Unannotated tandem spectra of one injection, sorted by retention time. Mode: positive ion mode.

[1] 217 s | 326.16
mass/charge;RelativeIntensity
80.050;8
88.039;25
95.086;14
102.055;7
126.055;8
140.071;8
161.096;11
166.087;8
175.112;8
191.107;9
202.123;11
220.134;12
248.129;10
262.106;10
262.144;11
266.139;33
280.120;10
280.154;67
308.114;19
308.149;14
308.185;8
326.161;100

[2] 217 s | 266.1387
mass/charge;RelativeIntensity
80.050;24
93.070;7
95.086;18
106.065;14
108.081;19
122.097;8
126.055;9
145.101;10
152.071;34
159.081;7
167.094;21
173.096;8
174.128;16
184.112;9
191.107;8
192.102;10
202.123;54
203.107;7
220.134;34
230.118;14
248.128;34
266.139;100

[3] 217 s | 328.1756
mass/charge;RelativeIntensity
94.065;8
121.065;2
132.081;2
149.060;1
164.071;5
178.087;40
206.082;5
224.092;100
292.118;1
296.149;54
310.127;2
311.113;1

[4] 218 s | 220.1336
mass/charge;RelativeIntensity
88.039;2
91.054;2
117.070;10
128.071;6
143.086;4
160.112;100
202.123;2
220.134;75

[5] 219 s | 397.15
mass/charge;RelativeIntensity
201.091;37
215.107;52
227.107;43
229.087;38
241.122;38
243.101;37
243.138;40
245.116;37
259.097;41
269.117;43
273.113;49
287.128;50
305.103;40
315.123;83
333.097;62
333.135;81
343.119;45
361.089;43
361.130;91
379.105;46
379.148;100
397.153;95

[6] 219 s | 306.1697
mass/charge;RelativeIntensity
96.081;11
119.086;1
143.086;1
173.060;1
177.091;1
191.071;1
205.086;3
214.086;3
228.103;2
228.139;7
253.108;1
256.133;10
260.092;1
260.165;4
270.149;1
273.136;1
274.035;2
274.144;18
288.088;1
288.126;3
288.159;16
306.170;100

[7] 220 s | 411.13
mass/charge;RelativeIntensity
213.091;44
215.107;43
227.107;56
239.107;49
255.102;57
259.097;55
269.115;59
273.112;64
283.096;57
301.107;92
311.128;58
319.118;55
329.102;84
329.139;72
347.114;100
347.152;56
357.136;52
365.124;65
375.104;84
375.149;55
393.114;100
393.171;64

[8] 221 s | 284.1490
mass/charge;RelativeIntensity
80.050;27
93.070;3
94.065;6
95.086;17
114.055;5
119.086;10
126.055;20
145.101;8
146.096;4
152.071;9
157.101;3
163.076;5
173.096;3
174.128;6
177.091;7
191.107;16
192.102;3
202.123;16
203.107;3
220.134;21
248.128;14
266.139;100

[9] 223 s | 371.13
mass/charge;RelativeIntensity
161.096;43
173.096;46
177.091;39
189.091;50
191.107;38
201.091;41
205.087;43
215.107;47
219.102;66
233.081;39
243.101;55
247.096;49
261.112;59
271.096;41
289.108;90
293.102;45
307.119;93
317.102;57
325.130;39
335.114;100
353.122;70
371.126;54

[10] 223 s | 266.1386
mass/charge;RelativeIntensity
80.050;48
94.065;10
95.086;29
114.055;9
119.086;18
126.055;29
131.086;6
141.091;5
145.101;14
146.097;7
152.071;17
160.112;5
163.076;8
173.096;5
174.128;11
177.091;9
191.107;24
192.102;6
202.123;26
220.134;34
248.128;21
266.139;100

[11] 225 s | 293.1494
mass/charge;RelativeIntensity
124.076;9
174.091;6
175.112;7
176.107;12
187.112;7
201.092;7
201.128;6
202.123;20
204.139;28
206.103;10
220.135;8
229.085;6
230.118;9
247.098;8
247.144;15
248.128;50
249.160;11
261.124;7
275.100;7
275.138;23
276.123;33
293.149;100

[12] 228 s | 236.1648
mass/charge;RelativeIntensity
95.086;1
96.081;2
105.070;5
107.085;1
109.065;1
114.092;3
119.086;1
122.097;1
133.101;1
140.107;1
150.091;1
152.107;2
164.108;1
176.143;1
190.123;2
190.159;1
194.154;1
208.170;1
218.083;1
218.119;2
218.154;22
236.165;100

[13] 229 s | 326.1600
mass/charge;RelativeIntensity
80.050;9
88.039;24
95.086;9
126.055;12
152.071;10
175.112;9
192.102;9
202.123;31
208.119;13
214.108;11
220.134;24
230.118;13
248.128;61
250.130;11
262.143;9
266.139;36
280.154;30
281.101;15
290.139;10
308.114;18
308.149;36
326.158;100

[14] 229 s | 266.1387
mass/charge;RelativeIntensity
80.050;25
95.086;15
108.081;10
119.086;7
123.081;12
126.055;13
145.102;11
152.071;9
160.112;7
167.094;20
173.097;8
174.128;12
188.107;9
192.101;8
202.123;42
206.118;8
220.098;7
220.133;30
230.118;12
248.091;10
248.128;36
266.139;100

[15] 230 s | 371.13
mass/charge;RelativeIntensity
119.086;38
159.081;36
161.097;34
187.112;34
189.091;37
201.091;44
215.107;43
219.102;43
233.117;35
243.102;69
247.096;46
261.111;64
271.098;40
275.092;34
279.124;36
289.107;100
293.100;41
307.118;90
317.102;53
335.112;69
335.150;38
353.122;65

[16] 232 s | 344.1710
mass/charge;RelativeIntensity
75.044;11
79.055;2
81.070;3
82.029;5
83.013;2
91.054;4
93.070;62
95.049;3
95.086;2
100.039;55
107.086;2
111.081;9
121.101;39
128.035;2
132.066;18
139.112;2
146.045;42
149.096;3
160.061;4
161.045;2
178.071;100
309.101;2

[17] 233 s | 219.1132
mass/charge;RelativeIntensity
130.065;2
132.045;3
132.081;4
159.092;69
160.076;100
173.096;1
177.103;42
201.103;19
201.140;2
219.114;18

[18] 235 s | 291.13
mass/charge;RelativeIntensity
122.060;3
124.076;43
136.076;4
157.101;3
159.117;3
175.112;3
185.096;3
200.109;4
202.123;5
212.108;3
215.118;36
217.099;10
228.102;6
229.135;3
230.121;5
245.129;89
246.113;8
247.145;6
259.108;10
273.124;32
274.107;14
291.134;100

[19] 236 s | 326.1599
mass/charge;RelativeIntensity
80.050;23
88.040;7
95.086;14
140.071;22
161.096;11
166.086;19
175.112;10
202.123;11
203.107;8
207.139;6
212.092;9
220.134;12
234.149;9
248.129;14
262.110;7
262.144;14
280.120;9
280.154;74
290.104;7
308.113;17
308.150;10
326.160;100

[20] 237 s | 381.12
mass/charge;RelativeIntensity
173.096;34
201.091;34
215.107;40
229.122;37
243.102;39
257.117;39
271.099;28
271.133;44
289.109;33
299.128;56
313.082;30
317.103;57
317.139;71
327.123;34
331.093;38
335.112;42
335.153;33
345.136;59
349.139;28
363.109;61
363.150;79
381.118;100

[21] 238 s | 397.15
mass/charge;RelativeIntensity
199.112;38
201.091;42
215.107;38
227.107;53
241.124;42
269.117;45
273.113;55
287.092;41
287.128;78
297.112;49
301.107;38
305.139;40
315.123;80
319.118;41
333.097;54
333.135;97
343.118;56
351.145;47
361.092;39
361.130;98
379.142;100
397.152;82

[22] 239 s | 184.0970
mass/charge;RelativeIntensity
93.070;1
95.086;2
96.044;1
96.081;2
110.060;5
110.097;1
121.065;2
122.097;3
123.081;1
124.076;100
138.091;25
149.060;1
156.102;1
166.087;26
184.097;60

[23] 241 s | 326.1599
mass/charge;RelativeIntensity
80.050;11
95.086;11
119.086;8
133.101;10
140.071;8
141.091;5
147.081;10
175.112;54
179.107;17
186.076;6
193.123;6
202.123;15
203.107;77
207.138;16
220.133;5
230.118;7
235.133;18
248.128;6
262.144;11
280.154;26
308.150;17
326.160;100

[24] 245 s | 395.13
mass/charge;RelativeIntensity
201.091;19
215.107;21
225.092;19
225.128;21
241.123;26
243.102;25
257.117;23
267.103;20
271.097;24
285.112;42
285.148;21
303.124;29
313.107;35
313.144;29
331.119;57
331.155;31
349.128;49
359.114;44
359.152;40
377.121;42
377.173;32
395.135;100

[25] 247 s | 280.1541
mass/charge;RelativeIntensity
80.050;48
95.086;22
119.086;9
124.076;7
133.101;23
140.071;16
145.101;15
147.117;11
166.087;18
173.096;7
174.128;15
175.112;11
177.091;9
202.123;17
205.123;11
206.118;7
207.139;14
220.134;12
234.149;13
262.108;11
262.144;12
280.155;100

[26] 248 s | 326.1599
mass/charge;RelativeIntensity
80.050;25
88.039;7
95.086;17
119.086;7
133.101;13
140.071;15
147.117;7
161.096;15
166.086;15
174.128;8
175.112;17
202.123;16
203.107;12
205.123;8
207.138;18
220.133;10
230.118;6
234.149;10
248.128;10
262.144;13
280.154;100
326.160;83

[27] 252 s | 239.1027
mass/charge;RelativeIntensity
121.076;1
133.076;3
133.100;1
134.084;1
137.096;1
145.076;1
147.055;2
147.081;1
161.071;22
161.096;1
175.112;1
179.082;6
179.105;1
180.089;5
189.066;4
193.098;5
194.104;2
203.107;1
207.077;10
221.093;10
221.117;1
239.103;100

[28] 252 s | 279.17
mass/charge;RelativeIntensity
86.097;8
103.054;2
107.086;2
119.086;2
120.081;100
131.086;2
132.102;3
145.101;3
147.117;3
162.091;2
173.096;3
175.112;2
187.111;3
190.123;6
191.107;2
205.123;2
215.106;3
219.103;2
233.118;3
234.113;2
261.116;4
279.170;25

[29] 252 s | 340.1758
mass/charge;RelativeIntensity
88.039;15
94.065;19
95.086;9
108.081;3
119.086;3
126.055;4
152.071;2
154.086;9
180.102;6
200.092;3
205.123;3
208.119;5
216.138;6
220.133;3
226.108;4
234.149;6
248.164;2
250.130;4
262.144;2
294.170;100
322.166;3
340.176;66

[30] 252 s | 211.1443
mass/charge;RelativeIntensity
86.097;41
93.070;5
95.049;4
95.086;6
98.060;13
105.070;7
107.086;4
109.065;9
109.101;4
119.086;7
123.080;8
133.065;5
137.060;5
137.096;5
147.080;6
151.075;12
165.091;15
166.123;7
183.149;7
193.086;7
194.118;3
211.144;100

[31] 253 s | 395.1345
mass/charge;RelativeIntensity
201.091;25
215.107;31
239.107;28
241.122;32
243.101;27
243.138;25
257.117;28
271.098;25
285.112;43
285.148;27
289.107;26
303.123;40
313.106;40
313.143;33
331.118;71
331.154;40
349.126;40
359.111;37
359.152;37
377.120;78
377.171;47
395.134;100

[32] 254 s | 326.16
mass/charge;RelativeIntensity
80.050;21
88.040;11
95.086;19
114.091;23
115.095;10
131.118;23
133.101;15
140.071;14
161.096;19
166.086;13
175.112;22
202.123;21
203.107;18
207.138;14
220.133;12
230.118;11
248.128;15
262.144;18
280.154;96
308.113;12
308.150;14
326.160;100

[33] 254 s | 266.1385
mass/charge;RelativeIntensity
93.070;5
95.086;19
105.070;8
119.085;9
133.101;37
147.117;10
152.071;7
175.112;13
193.123;38
202.123;7
203.107;5
206.082;6
206.117;10
207.100;7
220.098;12
220.133;24
234.076;5
238.144;6
248.092;18
248.127;18
249.133;12
266.139;100

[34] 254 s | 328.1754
mass/charge;RelativeIntensity
75.044;13
79.054;2
81.070;3
84.045;22
91.054;5
93.070;70
95.049;3
95.086;2
105.070;1
107.086;1
111.081;10
116.071;43
121.101;47
123.117;1
130.050;38
139.112;3
144.066;2
145.050;10
149.096;4
162.076;100
167.107;2
328.175;14

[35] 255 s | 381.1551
mass/charge;RelativeIntensity
201.091;34
215.107;37
227.107;33
229.086;31
229.122;38
243.101;36
271.098;37
271.132;50
289.107;44
289.144;36
299.128;72
303.123;31
317.102;54
317.139;91
327.123;31
335.112;43
335.151;39
339.119;33
345.135;65
363.107;50
363.148;91
381.158;100

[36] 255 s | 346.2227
mass/charge;RelativeIntensity
81.070;3
86.097;2
93.070;3
95.086;3
102.055;49
105.070;4
107.086;3
119.086;2
120.066;18
121.101;2
133.101;3
145.101;3
147.117;4
159.117;2
161.096;3
208.133;3
265.107;3
283.116;3
293.102;3
311.112;5
328.214;13
346.223;100

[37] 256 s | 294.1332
mass/charge;RelativeIntensity
88.039;88
109.065;40
119.086;4
147.081;11
161.096;10
163.087;33
166.086;4
188.107;4
189.091;10
189.115;3
193.086;8
207.102;46
212.092;14
217.098;31
230.118;6
234.113;4
248.128;13
262.119;13
276.088;5
276.124;11
276.160;5
294.134;100

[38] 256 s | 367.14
mass/charge;RelativeIntensity
99.044;1
162.103;7
188.082;24
257.117;1
278.150;8
303.123;2
304.128;2
322.140;100
331.119;1
349.127;2

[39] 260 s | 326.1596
mass/charge;RelativeIntensity
80.050;9
88.039;12
95.085;43
119.086;11
133.101;13
152.071;10
155.107;9
161.096;20
165.091;9
175.112;33
191.107;9
193.122;21
202.123;20
203.107;30
220.133;11
230.118;13
248.128;25
266.138;16
280.154;55
294.133;11
308.149;9
326.160;100

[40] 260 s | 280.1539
mass/charge;RelativeIntensity
80.050;38
94.065;13
95.086;59
119.086;20
126.055;16
145.101;15
146.096;10
152.071;11
155.107;7
163.076;9
173.096;11
174.128;11
191.107;29
192.102;10
202.123;33
205.123;10
220.133;16
230.118;9
234.149;14
248.128;16
262.144;9
280.154;100

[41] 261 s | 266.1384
mass/charge;RelativeIntensity
93.070;4
95.086;20
105.070;6
119.086;7
131.086;4
133.101;42
145.101;5
147.117;8
152.071;12
157.101;6
160.112;4
174.128;13
175.112;14
185.096;5
191.107;4
193.122;42
202.123;6
203.107;4
220.133;33
248.091;4
248.128;6
266.139;100

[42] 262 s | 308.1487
mass/charge;RelativeIntensity
88.039;30
95.086;4
112.040;4
119.086;4
121.065;4
133.065;20
145.101;5
157.101;12
161.096;71
173.097;6
187.112;4
189.091;18
202.123;11
220.097;8
221.118;19
230.118;26
248.128;27
262.144;13
276.121;10
290.104;5
290.139;11
308.149;100

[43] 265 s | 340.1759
mass/charge;RelativeIntensity
88.039;36
94.065;7
95.086;35
102.055;4
108.081;4
119.086;5
126.055;5
140.071;4
155.107;8
166.087;6
191.107;4
212.092;5
216.139;10
234.149;4
244.133;4
248.164;5
262.144;6
280.154;12
294.170;69
308.148;4
322.166;4
340.176;100

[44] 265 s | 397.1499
mass/charge;RelativeIntensity
173.096;30
199.112;35
203.107;32
227.107;46
241.123;42
243.102;31
243.138;33
245.117;38
269.117;38
271.133;30
273.113;45
287.128;60
305.138;32
315.122;72
319.119;37
333.134;100
343.118;37
351.145;59
361.129;83
361.166;31
379.138;73
397.147;71

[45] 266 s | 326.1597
mass/charge;RelativeIntensity
80.050;7
88.039;8
95.086;31
119.086;9
133.101;9
152.071;8
155.107;7
161.096;16
165.091;6
175.112;26
191.107;7
193.123;17
202.123;15
203.107;26
220.133;9
230.118;11
248.128;22
266.139;14
280.154;52
294.133;11
308.149;10
326.160;100

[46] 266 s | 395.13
mass/charge;RelativeIntensity
215.107;24
241.123;30
243.102;31
257.118;27
267.137;26
271.130;28
285.112;41
285.148;27
287.128;24
303.122;34
313.107;36
313.143;48
317.103;27
331.118;60
331.155;57
349.129;42
349.167;24
359.111;33
359.152;33
377.125;63
377.164;50
395.133;100

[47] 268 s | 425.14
mass/charge;RelativeIntensity
227.108;57
241.123;44
255.101;47
269.117;53
271.133;41
287.128;53
297.112;54
297.148;40
301.108;40
315.123;74
325.144;44
333.134;40
343.118;78
343.155;59
361.129;91
361.167;52
371.112;40
379.137;55
389.124;69
389.169;73
407.129;100
407.177;50

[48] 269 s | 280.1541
mass/charge;RelativeIntensity
80.050;72
94.065;11
95.086;33
111.044;5
119.086;13
140.071;26
145.101;20
146.097;8
166.087;21
173.096;7
174.128;16
177.091;15
188.107;6
202.123;25
205.123;17
206.118;9
220.133;13
234.149;15
248.128;6
262.108;7
262.144;17
280.154;100

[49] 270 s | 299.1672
mass/charge;RelativeIntensity
81.070;14
93.070;13
95.086;15
105.070;8
107.086;14
119.086;7
121.065;8
121.101;10
123.117;13
131.016;8
131.086;7
133.102;7
135.080;9
143.016;11
163.076;10
165.091;8
173.132;18
189.091;7
207.101;9
235.096;15
253.105;11
299.167;100

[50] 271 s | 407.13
mass/charge;RelativeIntensity
109.065;9
225.128;9
227.108;10
241.123;9
255.102;10
283.097;9
283.133;13
297.112;13
297.148;9
301.144;9
315.123;11
325.110;9
325.147;12
343.119;18
343.156;13
361.126;15
361.170;12
371.107;10
371.153;19
389.125;23
389.171;25
407.133;100

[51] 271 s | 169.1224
mass/charge;RelativeIntensity
81.070;3
83.086;3
93.070;2
95.049;1
95.086;1
107.086;2
109.065;4
109.101;62
111.081;97
123.080;3
123.117;1
127.112;100
151.075;1
151.112;2
169.122;22

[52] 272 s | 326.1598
mass/charge;RelativeIntensity
88.039;6
95.086;25
119.086;9
133.101;10
147.117;6
152.071;7
161.096;12
165.091;8
175.112;38
193.122;19
202.123;18
203.107;43
220.133;8
221.117;8
230.118;13
248.128;27
266.139;13
276.123;8
280.154;40
294.133;13
308.149;10
326.160;100

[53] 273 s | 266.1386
mass/charge;RelativeIntensity
80.050;12
88.039;6
93.070;6
95.086;18
105.070;6
119.086;13
121.101;6
126.055;15
133.101;19
147.117;8
152.071;7
157.101;9
161.096;10
174.128;7
175.112;7
193.122;15
198.076;8
202.123;12
220.133;67
248.092;20
248.129;10
266.139;100

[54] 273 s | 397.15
mass/charge;RelativeIntensity
199.112;33
213.091;33
227.107;35
229.122;34
241.122;40
245.117;45
259.132;31
269.118;36
271.133;33
273.112;47
287.128;64
301.107;31
305.138;38
315.123;82
315.158;33
319.118;36
333.134;97
343.119;41
351.144;44
361.129;87
379.138;91
397.145;100

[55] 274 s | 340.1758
mass/charge;RelativeIntensity
80.050;25
88.039;23
95.086;14
102.055;8
119.086;6
140.071;16
145.101;6
161.096;10
166.086;16
174.128;6
175.112;6
202.123;14
203.107;6
205.123;9
207.139;6
220.134;10
230.117;6
234.149;9
262.144;14
280.154;85
294.169;11
340.176;100

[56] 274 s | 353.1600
mass/charge;RelativeIntensity
157.101;43
159.117;37
173.097;47
201.091;34
201.128;38
203.107;35
215.107;52
229.122;48
243.102;38
243.138;57
261.112;53
271.097;47
271.133;56
289.108;62
289.144;67
307.118;60
307.156;38
317.102;44
317.139;72
335.113;79
335.150;73
353.161;100

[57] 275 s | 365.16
mass/charge;RelativeIntensity
171.117;30
199.112;30
203.107;25
227.107;28
229.123;30
241.123;32
245.118;27
255.102;32
255.138;35
259.132;29
273.112;39
273.146;25
283.133;45
287.128;29
301.108;40
301.143;66
319.119;33
319.156;43
329.139;51
347.113;47
347.152;62
365.162;100

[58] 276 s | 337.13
mass/charge;RelativeIntensity
151.062;29
157.101;25
159.117;24
173.096;22
185.096;22
187.112;23
203.107;23
217.122;25
227.107;34
231.102;33
245.117;36
255.101;21
255.138;28
259.132;22
273.113;43
273.148;37
291.123;40
301.108;24
301.143;39
319.119;45
319.157;47
337.128;100

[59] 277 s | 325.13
mass/charge;RelativeIntensity
159.081;30
161.096;29
173.096;49
175.112;30
187.112;37
189.128;30
191.107;39
201.091;42
215.107;47
217.122;34
219.101;48
233.117;59
243.101;36
247.096;32
261.111;77
261.147;30
279.123;58
289.107;53
289.143;37
307.118;74
307.155;33
325.127;100

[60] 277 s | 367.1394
mass/charge;RelativeIntensity
171.117;16
173.096;15
187.112;17
213.127;16
215.107;26
229.123;27
243.101;26
243.138;18
257.117;28
259.133;17
261.112;19
275.128;29
285.112;29
285.148;23
303.123;53
303.159;25
321.134;30
331.118;31
331.155;22
349.129;58
349.168;17
367.138;100

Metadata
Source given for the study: environmental samples
Mass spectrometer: Q Exactive
Latitude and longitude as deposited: 34.85 N, 121.44 W
Method: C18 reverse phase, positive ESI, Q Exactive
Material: seawater dissolved organic matter
Extract: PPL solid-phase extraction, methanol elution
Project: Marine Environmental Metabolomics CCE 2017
